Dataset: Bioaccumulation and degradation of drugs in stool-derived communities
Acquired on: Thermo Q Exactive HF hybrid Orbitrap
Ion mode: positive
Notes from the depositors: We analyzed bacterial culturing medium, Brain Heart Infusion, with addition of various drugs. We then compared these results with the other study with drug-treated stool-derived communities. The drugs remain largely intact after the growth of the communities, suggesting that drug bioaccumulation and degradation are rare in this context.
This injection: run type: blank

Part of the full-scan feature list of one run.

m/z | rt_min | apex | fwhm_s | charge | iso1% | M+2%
261.9175 | 2.48 | 9.5e4 | 3 | - | - | -
168.9195 | 2.48 | 7.6e4 | 7 | - | - | -
345.8477 | 2.48 | 5.7e4 | 2 | - | - | -
187.9465 | 2.48 | 4.7e4 | 2 | - | - | -
328.1393 | 2.48 | 4.7e4 | 4 | - | - | -
142.9913 | 2.48 | 4.3e4 | 2 | - | - | -
357.8770 | 2.48 | 3.9e4 | 2 | - | - | -
219.1744 | 2.48 | 3.5e4 | 7 | - | - | -
382.8696 | 2.48 | 3.5e4 | 2 | - | - | -
96.9221 | 2.48 | 3.4e4 | 2 | - | - | -
122.0813 | 2.49 | 2.2e5 | 10 | - | - | -
146.0925 | 2.49 | 1.4e5 | 5 | - | - | -
132.0960 | 2.49 | 1.1e5 | 10 | - | - | -
304.9262 | 2.49 | 6.8e4 | 4 | - | - | -
418.7866 | 2.49 | 4.5e4 | 2 | - | - | -
158.9853 | 2.49 | 4.0e4 | 3 | - | - | -
128.0820 | 2.49 | 3.4e4 | 5 | - | - | -
536.1650 | 2.49 | 3.2e4 | 3 | - | - | -
132.5285 | 2.49 | 2.7e4 | 4 | - | - | -
208.1909 | 2.49 | 2.4e4 | 3 | - | - | -
263.8995 | 2.50 | 1.2e5 | 4 | - | - | -
253.9652 | 2.50 | 1.1e5 | 8 | - | - | -
89.0713 | 2.50 | 9.5e4 | 13 | - | - | -
212.9387 | 2.50 | 8.8e4 | 4 | - | - | -
162.9810 | 2.50 | 5.8e4 | 4 | - | - | -
115.0504 | 2.50 | 5.3e4 | 16 | - | - | -
180.9039 | 2.50 | 4.5e4 | 2 | - | - | -
175.1078 | 2.50 | 3.7e4 | 10 | - | - | -
100.0396 | 2.50 | 3.6e4 | 4 | - | - | -
123.0918 | 2.50 | 3.2e4 | 2 | - | - | -
158.9220 | 2.50 | 3.2e4 | 2 | - | - | -
131.6774 | 2.50 | 2.9e4 | 2 | - | - | -
64.0163 | 2.50 | 7.8e5 | 2 | - | - | -
215.1391 | 2.50 | 9.0e4 | 5 | - | - | -
280.9257 | 2.50 | 6.8e4 | 3 | - | - | -
139.0267 | 2.50 | 5.3e4 | 2 | - | - | -
487.8381 | 2.50 | 4.4e4 | 2 | - | - | -
178.8809 | 2.50 | 4.2e4 | 2 | - | - | -
226.0611 | 2.51 | 1.9e5 | 2 | - | - | -
381.8693 | 2.51 | 1.0e5 | 4 | - | - | -
131.1180 | 2.51 | 6.7e4 | 19 | - | - | -
62.9823 | 2.51 | 5.7e4 | 5 | - | - | -
134.9666 | 2.51 | 5.0e4 | 3 | - | - | -
183.1129 | 2.51 | 5.0e4 | 15 | - | - | -
228.2321 | 2.51 | 3.6e4 | 4 | - | - | -
299.1186 | 2.52 | 5.4e5 | 2 | - | - | -
248.0432 | 2.52 | 3.7e5 | 2 | - | - | -
125.1303 | 2.52 | 3.4e5 | 2 | - | - | -
142.9481 | 2.52 | 3.2e5 | 5 | - | - | -
162.9070 | 2.52 | 2.9e5 | 10 | - | - | -
80.9483 | 2.52 | 2.7e5 | 3 | - | - | -
289.0698 | 2.52 | 2.0e5 | 2 | - | - | -
250.0436 | 2.52 | 1.0e5 | 2 | - | - | -
62.0987 | 2.52 | 7.3e4 | 2 | - | - | -
204.2264 | 2.52 | 7.1e4 | 2 | - | - | -
134.1062 | 2.52 | 6.7e4 | 68 | - | - | -
318.0309 | 2.52 | 6.0e4 | 2 | - | - | -
169.0939 | 2.52 | 5.7e4 | 2 | - | - | -
79.1251 | 2.52 | 5.3e4 | 2 | - | - | -
236.9982 | 2.52 | 4.9e4 | 2 | - | - | -
214.1297 | 2.52 | 4.0e4 | 2 | - | - | -
133.0608 | 2.52 | 3.0e4 | 3 | - | - | -
238.0877 | 2.53 | 3.5e5 | 2 | - | - | -
316.0306 | 2.53 | 2.8e5 | 2 | - | - | -
164.9300 | 2.53 | 2.5e5 | 8 | - | - | -
390.7043 | 2.53 | 9.5e4 | 3 | - | - | -
156.9485 | 2.53 | 6.9e4 | 3 | - | - | -
214.0739 | 2.53 | 6.5e4 | 5 | - | - | -
132.0757 | 2.53 | 6.2e4 | 6 | - | - | -
186.0743 | 2.53 | 4.9e4 | 2 | - | - | -
175.9543 | 2.53 | 4.9e4 | 5 | - | - | -
213.2145 | 2.53 | 3.6e4 | 5 | - | - | -
183.1491 | 2.53 | 3.1e4 | 3 | - | - | -
306.0751 | 2.53 | 5.7e5 | 3 | - | - | -
194.1176 | 2.53 | 3.0e5 | 6 | - | - | -
374.0625 | 2.53 | 2.4e5 | 2 | - | - | -
442.0499 | 2.53 | 1.9e5 | 2 | - | - | -
384.0179 | 2.53 | 1.9e5 | 3 | - | - | -
510.0375 | 2.53 | 1.5e5 | 2 | - | - | -
452.0055 | 2.53 | 1.2e5 | 3 | - | - | -
250.1777 | 2.53 | 8.4e4 | 6 | - | - | -
141.0659 | 2.53 | 6.4e4 | 23 | - | - | -
69.0452 | 2.53 | 5.6e4 | 26 | - | - | -
233.0920 | 2.53 | 5.2e4 | 23 | - | - | -
213.2083 | 2.53 | 4.8e4 | 5 | - | - | -
76.0762 | 2.53 | 4.2e4 | 6 | - | - | -
98.9845 | 2.53 | 4.0e4 | 5 | - | - | -
192.0866 | 2.53 | 2.7e4 | 4 | - | - | -
132.1053 | 2.54 | 3.0e5 | 3 | - | - | -
242.9255 | 2.54 | 1.9e5 | 4 | - | - | -
218.9197 | 2.54 | 1.4e5 | 4 | - | - | -
198.9565 | 2.54 | 1.3e5 | 3 | - | - | -
352.8973 | 2.54 | 1.2e5 | 3 | - | - | -
264.9282 | 2.54 | 9.7e4 | 3 | - | - | -
578.0246 | 2.54 | 7.8e4 | 2 | - | - | -
331.8870 | 2.54 | 5.8e4 | 4 | - | - | -
119.0837 | 2.54 | 4.8e4 | 35 | - | - | -
121.0690 | 2.54 | 4.6e4 | 9 | - | - | -
106.9508 | 2.54 | 3.5e4 | 5 | - | - | -
680.4804 | 2.54 | 2.8e4 | 3 | - | - | -
149.1173 | 2.54 | 2.8e4 | 3 | - | - | -
88.1124 | 2.55 | 9.8e5 | 4 | - | - | -
216.9227 | 2.55 | 3.0e5 | 5 | - | - | -
306.8945 | 2.55 | 1.9e5 | 4 | - | - | -
140.0681 | 2.55 | 1.5e5 | 5 | - | - | -
236.0716 | 2.55 | 1.4e5 | 7 | - | - | -
406.3291 | 2.55 | 1.2e5 | 7 | - | - | -
99.0920 | 2.55 | 9.3e4 | 22 | - | - | -
378.9002 | 2.55 | 7.7e4 | 3 | - | - | -
128.9536 | 2.55 | 7.1e4 | 4 | - | - | -
302.8988 | 2.55 | 6.5e4 | 5 | - | - | -
105.0427 | 2.55 | 6.0e4 | 10 | - | - | -
550.8440 | 2.55 | 5.7e4 | 3 | - | - | -
368.8927 | 2.55 | 4.7e4 | 3 | - | - | -
304.8942 | 2.55 | 7.5e5 | 5 | - | - | -
372.8817 | 2.55 | 4.6e5 | 4 | 1 | 9 | 24
440.8690 | 2.55 | 3.2e5 | 3 | - | - | -
187.1132 | 2.55 | 3.1e5 | 2 | - | - | -
166.1282 | 2.55 | 1.5e5 | 2 | - | - | -
164.1251 | 2.55 | 1.5e5 | 2 | - | - | -
109.0762 | 2.55 | 1.2e5 | 26 | - | - | -
349.8919 | 2.55 | 8.7e4 | 2 | - | - | -
139.0478 | 2.55 | 7.1e4 | 5 | - | - | -
148.0968 | 2.55 | 7.1e4 | 5 | - | - | -
131.0816 | 2.55 | 7.1e4 | 4 | - | - | -
310.9127 | 2.55 | 6.8e4 | 4 | - | - | -
644.8304 | 2.55 | 6.0e4 | 2 | - | - | -
82.9453 | 2.55 | 6.0e4 | 8 | - | - | -
376.8773 | 2.55 | 4.9e4 | 3 | - | - | -
152.0707 | 2.55 | 3.7e4 | 5 | - | - | -
430.9137 | 2.56 | 1.0e6 | 3 | 1 | 11 | -
498.9011 | 2.56 | 5.3e5 | 2 | - | - | -
185.1148 | 2.56 | 3.6e5 | 5 | - | - | -
566.8886 | 2.56 | 2.8e5 | 2 | - | - | -
508.8568 | 2.56 | 1.8e5 | 3 | - | - | -
184.8888 | 2.56 | 1.7e5 | 5 | - | - | -
320.8636 | 2.56 | 1.6e5 | 3 | - | - | -
634.8762 | 2.56 | 1.3e5 | 2 | - | - | -
252.8761 | 2.56 | 1.3e5 | 4 | - | - | -
702.8632 | 2.56 | 1.2e5 | 2 | - | - | -
540.8888 | 2.56 | 1.1e5 | 3 | - | - | -
420.8844 | 2.56 | 1.0e5 | 2 | - | - | -
442.8696 | 2.56 | 1.0e5 | 3 | - | - | -
308.8899 | 2.56 | 9.4e4 | 4 | - | - | -
608.8763 | 2.56 | 9.0e4 | 2 | - | - | -
232.9174 | 2.56 | 8.8e4 | 5 | - | - | -
576.8433 | 2.56 | 8.1e4 | 2 | - | - | -
488.8723 | 2.56 | 7.7e4 | 2 | - | - | -
456.8386 | 2.56 | 7.6e4 | 3 | - | - | -
298.8818 | 2.56 | 7.5e4 | 4 | - | - | -
446.8876 | 2.56 | 5.6e4 | 2 | - | - | -
354.8942 | 2.56 | 5.2e4 | 2 | - | - | -
444.8646 | 2.56 | 4.9e4 | 2 | - | - | -
254.8994 | 2.56 | 3.9e4 | 3 | - | - | -
100.0760 | 2.57 | 6.4e5 | 5 | - | - | -
243.9417 | 2.57 | 1.5e5 | 5 | - | - | -
388.8513 | 2.57 | 1.1e5 | 3 | - | - | -
203.0525 | 2.57 | 1.0e5 | 2 | - | - | -
300.9048 | 2.57 | 8.6e4 | 4 | - | - | -
472.9019 | 2.57 | 7.8e4 | 2 | - | - | -
111.0443 | 2.57 | 6.5e4 | 31 | - | - | -
284.9103 | 2.57 | 6.0e4 | 10 | - | - | -
230.8943 | 2.57 | 5.7e4 | 5 | - | - | -
379.9162 | 2.57 | 5.6e4 | 2 | - | - | -
345.8968 | 2.57 | 5.4e4 | 4 | - | - | -
221.1383 | 2.57 | 3.9e4 | 14 | - | - | -
104.9203 | 2.57 | 2.8e4 | 4 | - | - | -
269.9573 | 2.57 | 1.2e5 | 2 | - | - | -
240.9026 | 2.57 | 8.0e4 | 7 | - | - | -
414.9395 | 2.57 | 6.8e4 | 2 | - | - | -
587.5481 | 2.57 | 5.8e4 | 5 | - | - | -
196.1519 | 2.57 | 4.1e4 | 8 | - | - | -
105.0338 | 2.57 | 3.5e4 | 4 | - | - | -
229.1183 | 2.57 | 3.1e4 | 5 | - | - | -
104.0707 | 2.58 | 7.9e5 | 2 | - | - | -
210.9777 | 2.58 | 3.0e5 | 2 | - | - | -
133.9825 | 2.58 | 2.2e5 | 3 | - | - | -
238.9072 | 2.58 | 1.2e5 | 10 | - | - | -
278.9651 | 2.58 | 9.5e4 | 2 | - | - | -
214.1053 | 2.58 | 8.2e4 | 20 | - | - | -
176.0658 | 2.58 | 7.3e4 | 8 | - | - | -
559.5171 | 2.58 | 6.8e4 | 7 | - | - | -
168.1230 | 2.58 | 6.6e4 | 20 | - | - | -
424.8959 | 2.58 | 5.8e4 | 3 | - | - | -
167.1543 | 2.58 | 4.3e4 | 4 | - | - | -
447.3462 | 2.58 | 3.5e4 | 3 | - | - | -
119.0859 | 2.58 | 3.3e4 | 6 | - | - | -
134.0602 | 2.58 | 3.1e4 | 5 | - | - | -
77.0395 | 2.59 | 1.3e5 | 6 | - | - | -
288.9207 | 2.59 | 1.1e5 | 3 | - | - | -
356.9080 | 2.59 | 7.9e4 | 2 | - | - | -
142.9905 | 2.59 | 7.1e4 | 2 | - | - | -
157.1336 | 2.59 | 3.7e4 | 6 | - | - | -
153.0911 | 2.59 | 3.5e4 | 3 | - | - | -
73.0653 | 2.59 | 3.2e4 | 6 | - | - | -
107.9671 | 2.60 | 1.6e5 | 13 | - | - | -
147.1207 | 2.60 | 1.1e5 | 2 | - | - | -
193.9724 | 2.60 | 9.3e4 | 2 | - | - | -
335.1253 | 2.60 | 7.8e4 | 8 | - | - | -
381.8696 | 2.60 | 5.3e4 | 4 | - | - | -
382.8371 | 2.60 | 5.3e4 | 10 | - | - | -
462.1464 | 2.60 | 4.0e4 | 3 | - | - | -
186.1124 | 2.60 | 3.4e4 | 3 | - | - | -
125.0711 | 2.60 | 9.1e5 | 7 | - | - | -
236.9069 | 2.60 | 1.2e5 | 8 | - | - | -
355.8763 | 2.60 | 1.1e5 | 4 | - | - | -
134.1176 | 2.60 | 5.9e4 | 5 | - | - | -
183.1128 | 2.60 | 3.9e4 | 6 | - | - | -
356.2794 | 2.60 | 3.6e4 | 5 | - | - | -
309.2271 | 2.60 | 3.6e4 | 6 | - | - | -
167.1066 | 2.60 | 3.5e4 | 3 | - | - | -
149.1172 | 2.60 | 3.5e4 | 2 | - | - | -
185.1647 | 2.60 | 3.0e4 | 4 | - | - | -
156.0929 | 2.61 | 5.7e5 | 2 | 1 | 9 | -
218.9876 | 2.61 | 1.2e5 | 2 | - | - | -
224.0118 | 2.61 | 5.7e4 | 11 | - | - | -
188.1281 | 2.61 | 5.2e4 | 19 | - | - | -
178.0355 | 2.61 | 4.9e4 | 4 | - | - | -
159.1208 | 2.61 | 4.3e4 | 5 | - | - | -
226.8781 | 2.61 | 4.2e4 | 3 | - | - | -
310.8602 | 2.61 | 3.6e4 | 4 | - | - | -
152.1281 | 2.61 | 3.6e4 | 2 | - | - | -
193.9301 | 2.61 | 3.4e4 | 2 | - | - | -
183.1492 | 2.61 | 2.9e4 | 3 | - | - | -
100.0760 | 2.62 | 7.9e5 | 3 | - | - | -
138.9953 | 2.62 | 1.9e5 | 13 | - | - | -
187.1076 | 2.62 | 7.0e4 | 2 | - | - | -
133.0991 | 2.62 | 5.9e4 | 34 | - | - | -
141.9833 | 2.62 | 5.8e4 | 6 | - | - | -
287.8887 | 2.62 | 5.7e4 | 4 | - | - | -
151.0502 | 2.62 | 5.2e4 | 5 | - | - | -
160.9856 | 2.62 | 4.5e4 | 3 | - | - | -
172.0969 | 2.62 | 4.5e4 | 4 | - | - | -
81.0452 | 2.62 | 4.4e4 | 4 | - | - | -
175.1076 | 2.62 | 4.4e4 | 3 | - | - | -
139.0497 | 2.62 | 4.3e4 | 9 | - | - | -
75.0558 | 2.62 | 3.9e4 | 2 | - | - | -
127.0503 | 2.62 | 3.8e4 | 2 | - | - | -
77.0394 | 2.62 | 1.3e5 | 2 | - | - | -
261.9174 | 2.62 | 1.1e5 | 3 | - | - | -
233.0785 | 2.62 | 6.4e4 | 12 | - | - | -
418.7864 | 2.62 | 5.4e4 | 4 | - | - | -
200.9959 | 2.62 | 3.2e4 | 5 | - | - | -
145.0971 | 2.62 | 3.0e4 | 4 | - | - | -
125.9863 | 2.62 | 3.0e4 | 2 | - | - | -
494.8116 | 2.63 | 1.1e5 | 4 | - | - | -
97.9691 | 2.63 | 9.9e4 | 13 | - | - | -
328.9154 | 2.63 | 9.7e4 | 4 | - | - | -
305.8986 | 2.63 | 5.2e4 | 3 | - | - | -
236.9385 | 2.63 | 4.8e4 | 3 | - | - | -
104.0531 | 2.63 | 3.9e4 | 7 | - | - | -
321.8848 | 2.63 | 3.4e4 | 3 | - | - | -
183.9888 | 2.64 | 1.1e5 | 13 | - | - | -
234.9565 | 2.64 | 7.7e4 | 3 | - | - | -
294.8655 | 2.64 | 6.4e4 | 10 | - | - | -
314.8495 | 2.64 | 6.3e4 | 3 | - | - | -
368.8847 | 2.64 | 5.9e4 | 3 | - | - | -
108.0739 | 2.64 | 5.2e4 | 13 | - | - | -
142.9620 | 2.64 | 4.1e4 | 3 | - | - | -
239.1489 | 2.64 | 3.9e4 | 2 | - | - | -
211.9620 | 2.64 | 3.9e4 | 3 | - | - | -
277.9334 | 2.64 | 3.6e4 | 3 | - | - | -
134.0189 | 2.64 | 6.9e4 | 8 | - | - | -
301.1410 | 2.64 | 5.7e4 | 10 | - | - | -
181.1335 | 2.64 | 5.2e4 | 23 | - | - | -
244.1405 | 2.64 | 4.7e4 | 2 | - | - | -
213.2092 | 2.64 | 3.5e4 | 4 | - | - | -
206.0668 | 2.64 | 3.4e4 | 4 | - | - | -
282.9679 | 2.65 | 2.2e5 | 1 | - | - | -
537.5353 | 2.65 | 7.3e4 | 9 | - | - | -
219.1573 | 2.65 | 3.9e4 | 7 | - | - | -
223.0965 | 2.65 | 3.9e4 | 5 | - | - | -
328.0116 | 2.65 | 3.6e4 | 7 | - | - | -
114.0916 | 2.66 | 9.7e5 | 6 | - | - | -
239.1061 | 2.66 | 9.1e4 | 2 | - | - | -
205.0253 | 2.66 | 6.9e4 | 2 | - | - | -
176.0918 | 2.66 | 6.4e4 | 2 | - | - | -
338.3418 | 2.66 | 5.4e4 | 20 | - | - | -
536.1653 | 2.66 | 5.2e4 | 24 | - | - | -
203.0529 | 2.66 | 4.5e4 | 2 | - | - | -
171.0764 | 2.66 | 4.4e4 | 8 | - | - | -
213.9831 | 2.66 | 4.0e4 | 6 | - | - | -
253.1797 | 2.66 | 3.9e4 | 2 | - | - | -
680.4802 | 2.66 | 3.7e4 | 10 | - | - | -
212.1030 | 2.66 | 3.6e4 | 3 | - | - | -
195.1129 | 2.66 | 3.4e4 | 7 | - | - | -
212.1488 | 2.66 | 3.2e4 | 7 | - | - | -
154.1226 | 2.66 | 3.0e4 | 5 | - | - | -
214.9805 | 2.66 | 1.0e6 | 3 | - | - | -
175.1190 | 2.66 | 1.0e6 | 3 | 1 | 7 | -
60.0449 | 2.66 | 6.3e5 | 3 | - | - | -
192.9987 | 2.66 | 5.6e5 | 2 | - | - | -
132.0770 | 2.66 | 3.3e5 | 2 | - | - | -
256.0072 | 2.66 | 3.3e5 | 2 | - | - | -
234.0252 | 2.66 | 2.9e5 | 2 | - | - | -
239.0596 | 2.66 | 2.7e5 | 2 | - | - | -
375.0899 | 2.66 | 2.3e5 | 2 | - | - | -
263.0421 | 2.66 | 2.3e5 | 2 | - | - | -
261.0417 | 2.66 | 2.2e5 | 2 | - | - | -
241.0599 | 2.66 | 2.1e5 | 2 | - | - | -
330.1183 | 2.66 | 1.9e5 | 2 | - | - | -
132.0657 | 2.66 | 1.9e5 | 3 | - | - | -
331.1261 | 2.66 | 1.6e5 | 2 | - | - | -
244.9700 | 2.66 | 1.3e5 | 2 | - | - | -
94.0712 | 2.66 | 1.3e5 | 2 | - | - | -
251.0863 | 2.66 | 1.2e5 | 2 | - | - | -
229.0464 | 2.66 | 1.2e5 | 2 | - | - | -
280.0859 | 2.66 | 1.1e5 | 2 | - | - | -
306.0392 | 2.66 | 1.1e5 | 2 | - | - | -
204.9518 | 2.66 | 1.1e5 | 3 | - | - | -
381.0005 | 2.66 | 1.0e5 | 2 | - | - | -
266.9521 | 2.66 | 9.9e4 | 2 | - | - | -
431.0510 | 2.66 | 9.1e4 | 2 | - | - | -
306.1563 | 2.66 | 9.1e4 | 2 | - | - | -
265.0375 | 2.66 | 8.7e4 | 2 | - | - | -
245.9783 | 2.66 | 8.1e4 | 2 | - | - | -
273.0126 | 2.66 | 7.9e4 | 3 | - | - | -
453.0329 | 2.66 | 7.6e4 | 2 | - | - | -
443.0778 | 2.66 | 7.5e4 | 2 | - | - | -
319.0001 | 2.66 | 6.9e4 | 2 | - | - | -
323.9712 | 2.66 | 6.8e4 | 2 | - | - | -
174.0874 | 2.66 | 6.5e4 | 3 | - | - | -
377.0904 | 2.66 | 6.4e4 | 2 | - | - | -
255.9838 | 2.66 | 6.2e4 | 2 | - | - | -
433.0510 | 2.66 | 5.8e4 | 2 | - | - | -
212.9852 | 2.66 | 5.6e4 | 2 | - | - | -
286.1508 | 2.66 | 5.1e4 | 2 | - | - | -
373.9191 | 2.66 | 5.1e4 | 2 | - | - | -
169.1224 | 2.66 | 5.0e4 | 4 | - | - | -
191.1278 | 2.66 | 4.8e4 | 18 | - | - | -
251.1277 | 2.66 | 4.7e4 | 13 | - | - | -
211.0092 | 2.66 | 4.2e4 | 2 | - | - | -
252.1809 | 2.66 | 3.5e4 | 3 | - | - | -
249.1848 | 2.66 | 3.3e4 | 4 | - | - | -
147.1128 | 2.67 | 3.5e5 | 2 | - | - | -
329.0290 | 2.67 | 2.8e5 | 2 | - | - | -
129.0660 | 2.67 | 1.4e5 | 5 | - | - | -
307.9785 | 2.67 | 1.2e5 | 3 | - | - | -
397.0165 | 2.67 | 1.0e5 | 2 | - | - | -
285.9965 | 2.67 | 9.4e4 | 2 | - | - | -
406.9719 | 2.67 | 8.5e4 | 2 | - | - | -
269.1609 | 2.67 | 8.5e4 | 4 | - | - | -
194.9991 | 2.67 | 8.3e4 | 2 | - | - | -
346.0194 | 2.67 | 6.8e4 | 2 | - | - | -
220.1696 | 2.67 | 6.8e4 | 24 | - | - | -
287.9795 | 2.67 | 6.5e4 | 8 | - | - | -
134.1005 | 2.67 | 5.9e4 | 2 | - | - | -
132.1111 | 2.67 | 5.6e4 | 15 | - | - | -
196.1868 | 2.67 | 4.4e4 | 8 | - | - | -
184.1333 | 2.67 | 4.3e4 | 6 | - | - | -
176.1393 | 2.67 | 4.2e4 | 3 | - | - | -
155.1067 | 2.67 | 4.1e4 | 13 | - | - | -
213.1598 | 2.67 | 3.8e4 | 13 | - | - | -
138.0662 | 2.67 | 3.3e4 | 3 | - | - | -
218.9763 | 2.67 | 3.2e4 | 2 | - | - | -
165.1023 | 2.67 | 3.0e4 | 4 | - | - | -
214.1492 | 2.68 | 1.2e5 | 20 | - | - | -
333.9501 | 2.68 | 1.0e5 | 3 | - | - | -
565.5663 | 2.68 | 7.1e4 | 7 | - | - | -
219.1744 | 2.68 | 7.0e4 | 7 | - | - | -
231.9709 | 2.68 | 6.7e4 | 2 | - | - | -
272.9392 | 2.68 | 5.1e4 | 3 | - | - | -
233.0920 | 2.68 | 4.7e4 | 16 | - | - | -
149.1172 | 2.68 | 4.2e4 | 10 | - | - | -
121.0691 | 2.68 | 4.1e4 | 5 | - | - | -
165.1133 | 2.68 | 4.1e4 | 10 | - | - | -
142.9965 | 2.69 | 3.9e4 | 10 | - | - | -
207.1589 | 2.69 | 3.6e4 | 3 | - | - | -
64.0163 | 2.69 | 4.7e5 | 9 | - | - | -
196.1186 | 2.69 | 8.3e4 | 32 | - | - | -
198.1955 | 2.69 | 5.1e4 | 5 | - | - | -
106.0865 | 2.69 | 4.7e4 | 16 | - | - | -
181.0972 | 2.69 | 4.5e4 | 12 | - | - | -
170.0272 | 2.69 | 3.2e4 | 7 | - | - | -
120.0657 | 2.70 | 6.8e5 | 76 | - | - | -
198.1767 | 2.70 | 1.7e5 | 7 | - | - | -
172.9564 | 2.70 | 1.5e5 | 8 | - | - | -
164.0294 | 2.70 | 8.1e4 | 2 | - | - | -
168.9196 | 2.70 | 6.0e4 | 7 | - | - | -
283.8763 | 2.70 | 5.0e4 | 6 | - | - | -
230.0846 | 2.70 | 5.0e4 | 15 | - | - | -
109.1015 | 2.70 | 4.7e4 | 5 | - | - | -
221.1383 | 2.70 | 4.5e4 | 2 | - | - | -
199.1693 | 2.70 | 3.7e4 | 3 | - | - | -
112.1123 | 2.70 | 3.7e4 | 3 | - | - | -
178.1229 | 2.70 | 3.1e4 | 2 | - | - | -
90.9770 | 2.71 | 3.2e5 | 7 | - | - | -
203.1138 | 2.71 | 1.5e5 | 2 | - | - | -
384.3472 | 2.71 | 1.1e5 | 22 | - | - | -
91.0545 | 2.71 | 1.0e5 | 2 | - | - | -
287.8888 | 2.71 | 9.2e4 | 5 | - | - | -
201.9910 | 2.71 | 6.8e4 | 7 | - | - | -
301.1410 | 2.71 | 5.7e4 | 2 | - | - | -
174.9534 | 2.71 | 5.3e4 | 11 | - | - | -
314.8496 | 2.71 | 5.1e4 | 3 | - | - | -
140.9619 | 2.71 | 4.4e4 | 10 | - | - | -
168.0381 | 2.71 | 4.0e4 | 5 | - | - | -
226.0120 | 2.71 | 3.8e4 | 5 | - | - | -
239.1491 | 2.71 | 2.9e4 | 2 | - | - | -
114.0916 | 2.71 | 1.0e6 | 6 | - | - | -
